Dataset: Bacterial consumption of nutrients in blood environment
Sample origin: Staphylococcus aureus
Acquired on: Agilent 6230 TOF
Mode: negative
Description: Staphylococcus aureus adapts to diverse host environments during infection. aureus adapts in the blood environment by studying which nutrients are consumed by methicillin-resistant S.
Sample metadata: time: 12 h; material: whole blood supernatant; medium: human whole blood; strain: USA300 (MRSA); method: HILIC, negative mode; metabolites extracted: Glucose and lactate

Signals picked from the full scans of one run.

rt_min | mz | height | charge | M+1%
1.39 | 196.037 | 3.9e4 | - | -
1.39 | 193.814 | 3.8e4 | - | -
1.39 | 497.296 | 3.7e4 | - | -
1.39 | 409.138 | 3.5e4 | - | -
1.40 | 179.054 | 4.2e5 | - | -
1.40 | 200.096 | 2.1e5 | - | -
1.40 | 226.012 | 2.1e5 | - | -
1.40 | 167.019 | 1.8e5 | - | -
1.40 | 202.093 | 1.5e5 | - | -
1.40 | 243.060 | 1.4e5 | 1 | 16
1.40 | 222.789 | 1.4e5 | - | -
1.40 | 265.075 | 1.1e5 | 1 | 12
1.40 | 224.788 | 1.0e5 | - | -
1.40 | 362.146 | 9.5e4 | - | -
1.40 | 220.790 | 6.9e4 | - | -
1.40 | 348.131 | 6.5e4 | - | -
1.40 | 92.927 | 6.2e4 | - | -
1.40 | 195.048 | 5.3e4 | - | -
1.40 | 160.840 | 4.9e4 | - | -
1.40 | 162.837 | 4.6e4 | - | -
1.40 | 70.946 | 4.5e4 | - | -
1.40 | 364.140 | 4.5e4 | - | -
1.40 | 94.924 | 4.1e4 | - | -
1.40 | 333.073 | 3.9e4 | - | -
1.42 | 178.838 | 1.5e5 | - | -
1.42 | 201.031 | 1.0e5 | - | -
1.42 | 359.049 | 8.4e4 | 1 | 21
1.42 | 287.994 | 6.6e4 | - | -
1.42 | 207.013 | 6.4e4 | - | -
1.42 | 175.980 | 6.4e4 | - | -
1.42 | 377.058 | 4.2e4 | - | -
1.44 | 132.867 | 3.0e5 | - | -
1.44 | 479.115 | 4.9e4 | - | -
1.44 | 169.832 | 4.5e4 | - | -
1.45 | 170.831 | 3.9e6 | 1 | 6
1.45 | 168.835 | 2.5e6 | - | -
1.45 | 174.827 | 1.6e6 | - | -
1.45 | 232.832 | 2.3e5 | - | -
1.45 | 230.835 | 1.9e5 | - | -
1.45 | 234.829 | 1.7e5 | - | -
1.45 | 236.828 | 6.9e4 | - | -
1.45 | 214.781 | 5.0e4 | - | -
1.45 | 216.779 | 4.8e4 | - | -
1.47 | 132.947 | 9.3e5 | - | -
1.49 | 134.944 | 4.1e5 | - | -
1.49 | 346.080 | 1.8e5 | 1 | 34
1.49 | 422.097 | 1.6e5 | - | -
1.49 | 334.046 | 1.1e5 | - | -
1.49 | 131.070 | 8.3e4 | - | -
1.49 | 263.023 | 4.9e4 | - | -
1.49 | 434.131 | 3.8e4 | - | -
1.50 | 254.069 | 9.4e5 | 1 | 11
1.50 | 352.046 | 5.3e5 | - | -
1.50 | 263.993 | 5.0e5 | - | -
1.50 | 166.016 | 4.3e5 | - | -
1.50 | 222.967 | 3.4e5 | - | -
1.50 | 124.990 | 3.2e5 | - | -
1.50 | 202.997 | 2.0e5 | 1 | 7
1.50 | 277.031 | 1.4e5 | - | -
1.50 | 140.994 | 1.0e5 | - | -
1.50 | 192.957 | 9.4e4 | - | -
1.50 | 103.003 | 9.3e4 | - | -
1.50 | 87.008 | 9.2e4 | - | -
1.50 | 491.230 | 9.1e4 | 1 | 27
1.50 | 341.038 | 8.7e4 | - | -
1.50 | 355.053 | 8.4e4 | - | -
1.50 | 254.979 | 8.3e4 | - | -
1.50 | 105.018 | 7.4e4 | - | -
1.50 | 479.192 | 6.7e4 | - | -
1.50 | 505.245 | 6.4e4 | 1 | 30
1.50 | 94.980 | 6.3e4 | - | -
1.50 | 117.053 | 5.4e4 | - | -
1.50 | 117.017 | 5.2e4 | - | -
1.50 | 168.020 | 5.0e4 | - | -
1.50 | 477.215 | 4.2e4 | 1 | 34
1.50 | 153.028 | 4.1e4 | - | -
1.50 | 514.282 | 3.9e4 | - | -
1.50 | 482.933 | 3.6e4 | - | -
1.52 | 335.048 | 5.4e5 | 1 | 17
1.52 | 433.025 | 2.9e5 | 1 | 16
1.52 | 168.980 | 1.7e5 | 1 | 5
1.52 | 323.015 | 1.3e5 | - | -
1.52 | 200.980 | 9.9e4 | - | -
1.52 | 493.212 | 5.4e4 | 1 | 31
1.52 | 601.053 | 4.3e4 | - | -
1.52 | 152.993 | 4.0e4 | - | -
1.54 | 264.996 | 4.4e5 | 1 | 12
1.54 | 144.922 | 1.3e5 | 1 | 14
1.54 | 250.972 | 5.8e4 | - | -
1.55 | 362.973 | 8.7e5 | 1 | 8
1.55 | 460.950 | 4.0e5 | 1 | 8
1.55 | 580.909 | 1.5e5 | 1 | 9
1.55 | 426.129 | 3.9e4 | - | -
1.57 | 678.886 | 8.0e4 | 1 | 9
1.60 | 1017.970 | 4.7e4 | 1 | 22
1.62 | 292.922 | 4.7e6 | 1 | 1
1.62 | 194.945 | 2.6e6 | 1 | 0
1.62 | 96.969 | 1.1e6 | - | -
1.62 | 390.899 | 5.5e5 | - | -
1.62 | 187.001 | 3.7e5 | 1 | 5
1.62 | 89.023 | 3.3e5 | 1 | 4
1.62 | 512.822 | 2.6e5 | 1 | 7
1.62 | 610.798 | 2.5e5 | 1 | 6
1.62 | 124.998 | 2.2e5 | 1 | 4
1.62 | 78.958 | 1.7e5 | - | -
1.62 | 412.881 | 1.4e5 | - | -
1.62 | 210.962 | 1.3e5 | - | -
1.62 | 510.858 | 1.1e5 | - | -
1.62 | 318.884 | 8.6e4 | - | -
1.62 | 176.935 | 8.5e4 | - | -
1.62 | 488.876 | 7.4e4 | - | -
1.62 | 210.912 | 4.4e4 | - | -
1.62 | 416.860 | 4.3e4 | - | -
1.62 | 514.110 | 3.6e4 | - | -
1.64 | 643.104 | 3.9e4 | 1 | 30
1.65 | 769.109 | 3.9e4 | - | -
1.67 | 649.151 | 7.5e4 | - | -
1.70 | 551.174 | 3.9e5 | 1 | 27
1.70 | 370.981 | 5.1e4 | - | -
1.72 | 650.231 | 5.7e4 | 1 | 35
1.72 | 487.202 | 5.6e4 | 1 | 35
1.72 | 501.215 | 4.6e4 | - | -
1.74 | 191.018 | 5.2e6 | 1 | 7
1.74 | 294.004 | 1.1e6 | 1 | 8
1.74 | 196.027 | 8.1e5 | 1 | 9
1.74 | 199.036 | 7.1e5 | 1 | 8
1.74 | 149.008 | 2.0e5 | 1 | 7
1.74 | 252.986 | 1.7e5 | - | -
1.74 | 352.889 | 9.2e4 | - | -
1.74 | 393.066 | 9.0e4 | 1 | 19
1.74 | 334.882 | 8.3e4 | - | -
1.74 | 307.006 | 8.1e4 | - | -
1.74 | 175.027 | 7.0e4 | - | -
1.74 | 489.958 | 6.7e4 | - | -
1.74 | 391.982 | 5.8e4 | - | -
1.74 | 111.006 | 5.6e4 | - | -
1.74 | 364.944 | 5.5e4 | - | -
1.74 | 261.036 | 5.0e4 | - | -
1.74 | 256.913 | 4.9e4 | - | -
1.74 | 336.888 | 4.7e4 | - | -
1.74 | 364.057 | 4.6e4 | - | -
1.74 | 277.038 | 4.4e4 | - | -
1.74 | 491.041 | 4.2e4 | 1 | 20
1.74 | 432.856 | 4.1e4 | - | -
1.74 | 183.039 | 4.0e4 | - | -
1.74 | 147.062 | 4.0e4 | - | -
1.74 | 388.060 | 3.7e4 | - | -
1.74 | 266.969 | 3.6e4 | - | -
1.74 | 196.893 | 3.6e4 | - | -
1.74 | 217.020 | 3.5e4 | - | -
1.75 | 119.034 | 1.4e5 | 1 | 6
1.75 | 254.912 | 1.1e5 | - | -
1.75 | 105.018 | 6.2e4 | - | -
1.75 | 452.106 | 6.1e4 | - | -
1.75 | 272.923 | 5.7e4 | - | -
1.75 | 157.022 | 5.5e4 | - | -
1.75 | 238.919 | 4.2e4 | - | -
1.75 | 609.916 | 3.6e4 | - | -
1.77 | 155.009 | 1.4e5 | 1 | 7
1.77 | 753.234 | 5.7e4 | 1 | 32
1.77 | 475.220 | 4.8e4 | - | -
1.79 | 409.144 | 1.3e6 | 1 | 21
1.79 | 423.160 | 1.1e6 | 1 | 22
1.79 | 311.167 | 6.9e5 | 1 | 20
1.79 | 325.182 | 5.5e5 | 1 | 20
1.79 | 395.128 | 5.2e5 | 1 | 20
1.79 | 437.175 | 3.9e5 | 1 | 26
1.79 | 297.151 | 2.8e5 | 1 | 19
1.79 | 339.198 | 1.8e5 | 1 | 23
1.79 | 511.940 | 6.7e4 | - | -
1.79 | 635.169 | 5.9e4 | 1 | 29
1.79 | 177.038 | 4.2e4 | - | -
1.79 | 733.146 | 4.1e4 | - | -
1.79 | 503.202 | 3.7e4 | - | -
1.79 | 735.336 | 3.5e4 | 1 | 44
1.80 | 128.034 | 3.3e5 | - | -
1.80 | 164.010 | 2.7e5 | - | -
1.80 | 135.028 | 1.8e5 | - | -
1.80 | 165.021 | 3.5e4 | - | -
1.82 | 461.215 | 5.7e4 | - | -
1.82 | 304.991 | 5.5e4 | - | -
1.82 | 288.998 | 4.8e4 | - | -
1.82 | 519.202 | 3.5e4 | 1 | 34
1.84 | 226.011 | 5.4e5 | - | -
1.84 | 207.012 | 9.4e4 | - | -
1.84 | 133.990 | 7.2e4 | - | -
1.84 | 275.018 | 6.3e4 | - | -
1.84 | 112.936 | 6.3e4 | - | -
1.84 | 132.869 | 6.1e4 | - | -
1.84 | 447.202 | 4.8e4 | 1 | 28
1.84 | 237.985 | 3.7e4 | - | -
1.85 | 132.866 | 5.9e4 | - | -
1.87 | 254.069 | 2.8e5 | 1 | 13
1.87 | 352.046 | 1.7e5 | 1 | 13
1.87 | 222.967 | 1.2e5 | - | -
1.89 | 124.989 | 1.5e5 | - | -
1.89 | 1055.894 | 5.5e4 | - | -
1.89 | 192.956 | 4.8e4 | - | -
1.90 | 263.993 | 2.2e5 | - | -
1.90 | 166.013 | 2.0e5 | - | -
1.90 | 519.197 | 3.8e4 | - | -
1.92 | 592.235 | 4.6e4 | 1 | 32
1.92 | 521.206 | 4.4e4 | - | -
1.92 | 535.221 | 3.8e4 | - | -
1.94 | 144.922 | 3.3e5 | 1 | 13
1.95 | 287.994 | 9.3e4 | - | -
1.95 | 115.919 | 3.5e4 | - | -
2.00 | 209.028 | 8.2e4 | 1 | 10
2.00 | 483.116 | 6.1e4 | - | -
2.00 | 630.816 | 3.8e4 | - | -
2.02 | 355.054 | 1.3e5 | 1 | 15
2.02 | 171.006 | 5.8e4 | - | -
2.02 | 314.905 | 4.5e4 | - | -
2.04 | 243.060 | 1.8e5 | 1 | 16
2.04 | 341.038 | 1.0e5 | - | -
2.04 | 569.255 | 8.0e4 | 1 | 38
2.04 | 257.076 | 7.8e4 | - | -
2.04 | 354.070 | 6.1e4 | - | -
2.04 | 217.045 | 6.0e4 | - | -
2.04 | 583.271 | 5.4e4 | 1 | 42
2.04 | 555.239 | 5.3e4 | 1 | 31
2.04 | 568.267 | 3.7e4 | - | -
2.05 | 165.036 | 4.6e4 | - | -
2.05 | 452.050 | 3.8e4 | - | -
2.07 | 179.054 | 1.3e5 | - | -
2.07 | 460.950 | 1.1e5 | - | -
2.07 | 364.056 | 9.3e4 | 1 | 19
2.09 | 362.973 | 3.6e5 | 1 | 7
2.09 | 264.996 | 2.7e5 | 1 | 8
2.09 | 580.909 | 9.4e4 | 1 | 8
2.10 | 335.048 | 2.5e5 | 1 | 16
2.10 | 433.025 | 9.2e4 | 1 | 17
2.12 | 167.019 | 1.6e5 | 1 | 8
2.12 | 491.231 | 1.4e5 | 1 | 27
2.12 | 277.032 | 7.7e4 | - | -
2.12 | 477.216 | 6.5e4 | 1 | 27
2.12 | 202.997 | 4.8e4 | - | -
2.12 | 519.255 | 4.1e4 | - | -
2.12 | 195.046 | 3.8e4 | - | -
2.14 | 479.197 | 1.5e5 | 1 | 27
2.14 | 493.216 | 1.3e5 | 1 | 31
2.14 | 505.245 | 1.1e5 | 1 | 28
2.14 | 507.230 | 6.6e4 | 1 | 33
2.14 | 465.181 | 5.7e4 | 1 | 30
2.14 | 699.186 | 4.8e4 | 1 | 36
2.14 | 359.048 | 4.2e4 | - | -
2.15 | 293.025 | 5.2e4 | - | -
2.17 | 124.985 | 7.3e4 | - | -
2.19 | 292.035 | 1.1e5 | - | -
2.24 | 124.006 | 6.0e5 | - | -
2.24 | 221.983 | 3.0e5 | 1 | 7
2.24 | 249.019 | 2.9e5 | 1 | 7
2.24 | 472.012 | 1.4e5 | 1 | 12
2.24 | 444.975 | 1.1e5 | 1 | 10
2.24 | 346.998 | 6.8e4 | 1 | 9
2.24 | 597.027 | 5.7e4 | 1 | 14
2.29 | 1065.925 | 5.7e4 | - | -
2.34 | 417.937 | 6.7e4 | - | -
2.34 | 132.869 | 4.6e4 | - | -
2.35 | 551.175 | 7.4e4 | 1 | 28
2.35 | 537.896 | 3.6e4 | - | -
2.39 | 135.969 | 1.6e5 | - | -
2.40 | 234.988 | 5.2e4 | - | -
2.40 | 785.516 | 4.4e4 | 1 | 56
2.40 | 485.149 | 3.7e4 | 1 | 34
2.40 | 545.132 | 3.5e4 | - | -
2.42 | 159.969 | 3.9e5 | - | -
2.42 | 199.036 | 1.8e5 | 1 | 8
2.42 | 501.144 | 6.7e4 | 1 | 33
2.42 | 471.133 | 4.1e4 | 1 | 32
2.42 | 196.927 | 4.0e4 | - | -
2.42 | 503.158 | 3.5e4 | - | -
2.44 | 325.183 | 5.3e5 | 1 | 21
2.44 | 982.989 | 3.1e5 | 1 | 21
2.44 | 124.984 | 1.3e5 | - | -
2.44 | 226.055 | 9.4e4 | - | -
2.44 | 487.128 | 8.7e4 | 1 | 30
2.44 | 196.893 | 6.3e4 | - | -
2.44 | 473.117 | 3.9e4 | 1 | 35
2.44 | 209.031 | 3.5e4 | 1 | 22
2.45 | 311.167 | 6.5e5 | 1 | 20
2.45 | 297.151 | 2.5e5 | 1 | 19
2.45 | 339.198 | 1.8e5 | 1 | 23
2.45 | 771.500 | 5.7e4 | 1 | 54
2.45 | 481.166 | 5.0e4 | 1 | 30
2.45 | 495.183 | 4.3e4 | 1 | 30
2.45 | 266.969 | 4.1e4 | - | -
2.47 | 409.144 | 1.0e6 | 1 | 22
2.47 | 423.160 | 8.1e5 | 1 | 22
2.47 | 395.128 | 3.8e5 | 1 | 20
2.47 | 437.175 | 3.0e5 | 1 | 23
2.47 | 215.031 | 1.0e5 | - | -
2.47 | 231.933 | 6.6e4 | 1 | 19
2.47 | 364.944 | 5.3e4 | - | -
2.47 | 250.972 | 3.5e4 | - | -
2.49 | 217.029 | 3.8e4 | - | -
2.50 | 390.895 | 6.9e4 | - | -
2.50 | 196.901 | 6.0e4 | - | -
2.52 | 292.922 | 1.1e6 | - | -
2.52 | 194.944 | 6.8e5 | - | -
2.52 | 412.881 | 1.3e5 | - | -
2.52 | 510.858 | 5.9e4 | - | -
2.52 | 630.816 | 5.4e4 | - | -
2.55 | 578.284 | 4.9e4 | 1 | 32
2.60 | 294.004 | 2.5e5 | 1 | 9
2.60 | 576.268 | 4.0e4 | 1 | 31
2.64 | 196.027 | 1.8e5 | - | -
2.70 | 550.253 | 3.7e4 | 1 | 35
2.72 | 176.944 | 3.7e4 | - | -
2.75 | 621.228 | 3.9e4 | 1 | 31
2.77 | 453.102 | 5.7e4 | 1 | 17
2.77 | 551.081 | 3.8e4 | - | -
2.79 | 314.904 | 4.9e4 | - | -
2.79 | 391.102 | 4.4e4 | 1 | 21
2.82 | 532.839 | 4.8e4 | - | -
3.02 | 175.980 | 9.8e4 | - | -
3.04 | 195.809 | 5.5e4 | - | -
3.07 | 197.806 | 6.5e4 | - | -
3.09 | 61.988 | 3.8e6 | - | -
3.12 | 153.867 | 1.2e5 | 1 | 13
3.24 | 221.982 | 1.2e5 | - | -
3.25 | 124.006 | 2.0e5 | - | -
3.27 | 237.962 | 3.9e4 | - | -
3.35 | 539.137 | 6.7e4 | 1 | 26
3.37 | 601.138 | 4.6e4 | 1 | 25
3.47 | 495.302 | 1.8e5 | 1 | 37
3.54 | 522.321 | 1.1e5 | 1 | 36
3.54 | 182.030 | 8.6e4 | - | -
3.54 | 136.944 | 6.9e4 | - | -
3.54 | 735.453 | 4.1e4 | 1 | 52
3.59 | 255.029 | 3.8e4 | - | -
3.70 | 215.030 | 1.4e5 | 1 | 9
3.70 | 598.515 | 3.5e4 | - | -
3.72 | 242.051 | 6.5e4 | - | -
3.74 | 237.953 | 8.1e4 | - | -
3.75 | 570.134 | 1.1e5 | 1 | 27
3.77 | 219.958 | 4.1e4 | - | -
3.80 | 239.945 | 7.3e4 | - | -
3.82 | 214.925 | 9.6e4 | - | -
3.82 | 221.953 | 5.5e4 | - | -
3.82 | 208.937 | 3.7e4 | - | -
3.82 | 317.921 | 3.6e4 | - | -
3.84 | 192.939 | 5.5e4 | - | -
3.85 | 292.914 | 1.4e5 | - | -
3.85 | 294.898 | 7.0e4 | 1 | 22
3.85 | 319.917 | 5.5e4 | - | -
3.85 | 276.906 | 5.2e4 | - | -
3.87 | 161.967 | 9.4e4 | - | -
3.92 | 274.932 | 8.0e4 | - | -
3.94 | 196.931 | 6.7e4 | - | -
3.97 | 290.922 | 6.7e4 | - | -
3.97 | 850.558 | 4.4e4 | 1 | 56
3.99 | 487.304 | 2.0e5 | 1 | 29
3.99 | 514.323 | 7.5e4 | 1 | 31
4.00 | 852.572 | 3.9e4 | 1 | 52
4.09 | 816.530 | 7.4e4 | 1 | 49
4.10 | 826.558 | 1.7e5 | 1 | 55
4.10 | 894.546 | 4.3e4 | 1 | 56
4.10 | 878.534 | 3.6e4 | 1 | 52
4.14 | 818.537 | 5.0e4 | - | -
4.15 | 146.028 | 3.5e4 | - | -
4.20 | 828.572 | 7.5e4 | 1 | 50
4.25 | 854.571 | 3.6e4 | 1 | 56
4.34 | 802.559 | 2.2e5 | 1 | 47
4.34 | 792.530 | 7.9e4 | 1 | 49
4.35 | 870.546 | 6.1e4 | 1 | 53
4.44 | 126.986 | 7.5e4 | - | -
4.45 | 804.570 | 4.6e4 | - | -
4.50 | 212.963 | 7.8e5 | 1 | 9
4.50 | 144.976 | 5.6e5 | - | -
4.50 | 98.971 | 1.4e5 | - | -
4.50 | 100.967 | 9.5e4 | - | -
4.50 | 194.967 | 6.0e4 | - | -
4.50 | 276.911 | 4.4e4 | - | -
4.50 | 145.976 | 4.0e4 | - | -
4.52 | 228.984 | 6.2e4 | - | -
4.54 | 294.903 | 3.8e4 | - | -
4.55 | 274.944 | 1.5e5 | - | -
4.55 | 311.037 | 6.8e4 | - | -
4.55 | 208.943 | 3.5e4 | - | -
4.57 | 140.985 | 4.1e4 | - | -
4.58 | 267.011 | 5.5e4 | - | -
4.60 | 208.948 | 3.6e4 | - | -
4.67 | 701.190 | 1.4e5 | 1 | 28
4.67 | 711.219 | 1.1e5 | 1 | 28
4.67 | 779.206 | 5.2e4 | 1 | 34
4.67 | 281.027 | 4.1e4 | - | -
4.67 | 665.213 | 3.6e4 | 1 | 33
4.72 | 272.950 | 2.0e5 | 1 | 13
4.78 | 211.969 | 9.0e4 | - | -
4.78 | 294.907 | 4.3e4 | 1 | 17
4.78 | 276.918 | 3.7e4 | - | -
4.78 | 263.070 | 3.7e4 | - | -
4.82 | 354.918 | 6.9e4 | 1 | 20
4.82 | 372.909 | 4.0e4 | 1 | 22
4.83 | 210.968 | 1.1e6 | - | -
4.83 | 132.029 | 2.9e5 | 1 | 7
4.85 | 146.969 | 2.5e5 | - | -
4.87 | 292.932 | 1.8e5 | - | -
4.87 | 352.922 | 6.9e4 | 1 | 20
